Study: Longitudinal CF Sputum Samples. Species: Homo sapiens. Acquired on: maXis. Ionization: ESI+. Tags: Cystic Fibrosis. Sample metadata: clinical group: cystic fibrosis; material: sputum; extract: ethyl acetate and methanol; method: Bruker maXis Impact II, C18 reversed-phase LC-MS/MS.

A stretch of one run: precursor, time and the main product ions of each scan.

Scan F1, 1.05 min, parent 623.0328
strong (>30%): 477.9922 540.0076 558.0142 623.0324
medium (5-30%): 290.0085 331.9611 332.0719 351.9582 393.9752 413.9805 415.9801 455.9945 457.9874 475.9912

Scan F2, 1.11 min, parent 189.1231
strong (>30%): 86.0926 132.0992
medium (5-30%): 143.1156
weak (<5%): 87.0967 133.1042 189.1229

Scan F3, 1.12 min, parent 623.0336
strong (>30%): 477.9882 540.0101 558.0225 623.0319
medium (5-30%): 204.9735 248.9836 331.9548 393.9725 413.9738 415.9777 455.9909 475.9958 478.9836 541.0070

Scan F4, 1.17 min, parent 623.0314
strong (>30%): 455.9903 477.9836 540.0075 623.0323
medium (5-30%): 331.9563 351.9633 353.9601 393.9695 413.9799 415.9720 416.9693 475.9965 541.0101 558.0151

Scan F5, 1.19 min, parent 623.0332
strong (>30%): 475.9940 477.9896 540.0086 558.0184 623.0344
medium (5-30%): 309.9527 331.9538 351.9556 393.9713 413.9789 415.9781 455.9927 457.9915 541.0116

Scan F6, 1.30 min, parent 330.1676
strong (>30%): 70.0609 185.0914 215.1392 225.1251
medium (5-30%): 84.0787 88.0368 110.0202 125.0696 167.0807 171.0777 186.0970 216.1411 295.1326 330.1698

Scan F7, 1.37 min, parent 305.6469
strong (>30%): 84.0405 110.0682 221.1033
medium (5-30%): 70.0609 102.0511 166.0580 169.1329 176.0825 194.0936 215.1417 235.1212 239.1130 249.0998 267.1078

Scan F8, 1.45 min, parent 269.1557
strong (>30%): 129.1000 136.0730
medium (5-30%): 84.0407 84.0772 91.0503 112.0467 119.0463 137.0774 147.0423 239.1512 240.1331 246.1784
weak (<5%): 120.0790 258.1451

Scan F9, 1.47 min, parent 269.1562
strong (>30%): 129.1000 136.0735
medium (5-30%): 83.0575 84.0413 84.0765 91.0502 119.0463 120.0779 130.1025 137.0768 147.0417 239.1518 240.1381 246.1815

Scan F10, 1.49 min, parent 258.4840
strong (>30%): 84.0765 127.0481 129.1000 147.1112
medium (5-30%): 70.0607 84.0409 104.0497 130.0836 155.0431 210.0873 226.1549 227.1138 246.1832 255.1101

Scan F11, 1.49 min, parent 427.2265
strong (>30%): 110.0686 223.1556 251.1511
medium (5-30%): 84.0769 102.0502 129.1003 130.0839 147.1131 178.1343 199.1079 227.1032 258.1445 290.1611 352.1984

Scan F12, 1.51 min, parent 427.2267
strong (>30%): 110.0676 223.1569 251.1491
medium (5-30%): 84.0788 102.0530 129.0997 130.0855 178.1324 199.1082 252.1530 276.1573 290.1649 352.2005 356.1437

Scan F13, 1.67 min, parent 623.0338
strong (>30%): 393.9739 540.0055 558.0164 623.0299
medium (5-30%): 292.9185 331.9555 333.9573 351.9662 413.9789 415.9724 455.9890 475.9926 477.9922 538.0162

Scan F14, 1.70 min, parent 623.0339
strong (>30%): 475.9955 477.9906 540.0105 558.0168 623.0341
medium (5-30%): 289.9445 331.9519 351.9595 393.9741 413.9759 415.9717 416.9637 455.9850 541.0066

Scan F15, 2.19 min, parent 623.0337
strong (>30%): 477.9926 540.0085 558.0164 623.0374
medium (5-30%): 331.9571 351.9623 393.9731 395.9720 413.9791 415.9759 455.9930 457.9828 475.9938 540.9897

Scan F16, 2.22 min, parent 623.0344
strong (>30%): 393.9684 477.9899 540.0052 558.0219 623.0321
medium (5-30%): 289.9435 331.9557 351.9599 395.9694 413.9780 415.9706 455.9892 476.0001 541.0115

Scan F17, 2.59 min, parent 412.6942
strong (>30%): 81.0295 84.0771 110.0681 112.0476 129.1002 136.0621
medium (5-30%): 70.0619 84.0404 86.0934 102.0518 120.0795 152.0544 193.0955 201.1226

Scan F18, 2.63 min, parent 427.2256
strong (>30%): 136.0602
medium (5-30%): 70.0601 81.0292 84.0777 110.0671 112.0485 129.0985 152.0561 166.0862 216.0843 223.1501 227.1042 251.1513 352.1967

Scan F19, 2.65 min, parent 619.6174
strong (>30%): 112.0479 136.0599 216.0893 540.0079
medium (5-30%): 81.0299 152.0546 393.9802 413.9827 415.9764 455.9893 457.9865 476.0024 477.9902 558.0113

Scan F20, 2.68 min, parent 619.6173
strong (>30%): 112.0478 136.0598 152.0558 216.0874 477.9878 540.0091 558.0192
medium (5-30%): 81.0289 289.9423 351.9578 393.9720 415.9734 455.9801 475.9896

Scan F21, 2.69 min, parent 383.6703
strong (>30%): 84.0772 86.0922 88.0347 129.0999
medium (5-30%): 136.0716 143.0438 167.0462 185.0551 203.0683 240.1357 243.1689 249.0901 260.1972 264.1458

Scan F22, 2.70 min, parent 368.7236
strong (>30%): 70.0617 84.0754 129.1007 244.1674
medium (5-30%): 86.0910 110.0672 130.1038 136.0726 169.0976 181.1311 199.1091 209.0888 226.1558 325.1884

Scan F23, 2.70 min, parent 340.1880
strong (>30%): 110.0680
medium (5-30%): 70.0575 84.0770 86.0910 112.0851 113.0676 120.0760 129.0989 136.0724 156.0762 158.0921 213.0888 276.1656 280.1734

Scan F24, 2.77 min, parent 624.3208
strong (>30%): 622.0317
medium (5-30%): 112.0481 136.0575 157.0963 244.1291 477.9892 540.0081 558.0171
weak (<5%): 70.0597 129.1019 152.0549 226.1197 455.9888 475.9958

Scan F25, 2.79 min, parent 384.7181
strong (>30%): 70.0602 147.1119 155.0805 173.0931 183.1477 244.1670
medium (5-30%): 84.0395 84.0780 102.0505 129.0994 211.1414 226.1573 325.1901 358.2152

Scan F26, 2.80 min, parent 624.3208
strong (>30%): 622.0306
medium (5-30%): 393.9697 477.9897 540.0065 558.0173
weak (<5%): 70.0604 81.0305 112.0466 129.1034 136.0601 152.0561 216.0889 413.9790 475.9970

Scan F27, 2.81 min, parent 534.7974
strong (>30%): 70.0608 127.0836 155.0802 244.1295 283.1779 380.2316
medium (5-30%): 98.0564 126.0517 129.1007 167.1157 195.1113 252.1348 477.2823 526.3010

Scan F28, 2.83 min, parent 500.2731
strong (>30%): 129.1000 240.1341 369.1786
medium (5-30%): 84.0406 84.0765 159.0749 195.1122 197.1298 222.1225 243.1359 244.0969 286.1407 351.1673 500.2697

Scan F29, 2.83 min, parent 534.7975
strong (>30%): 70.0604 126.0515 127.0845 155.0802 244.1306 283.1788 380.2288
medium (5-30%): 98.0568 129.0998 167.1175 186.1231 195.1119 226.1169 477.2849

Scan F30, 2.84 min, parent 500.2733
strong (>30%): 129.0999 187.0701 240.1346 244.0923 369.1785 500.2725
medium (5-30%): 84.0775 129.0643 159.0754 189.1240 197.1273 222.1208 243.1342 286.1384
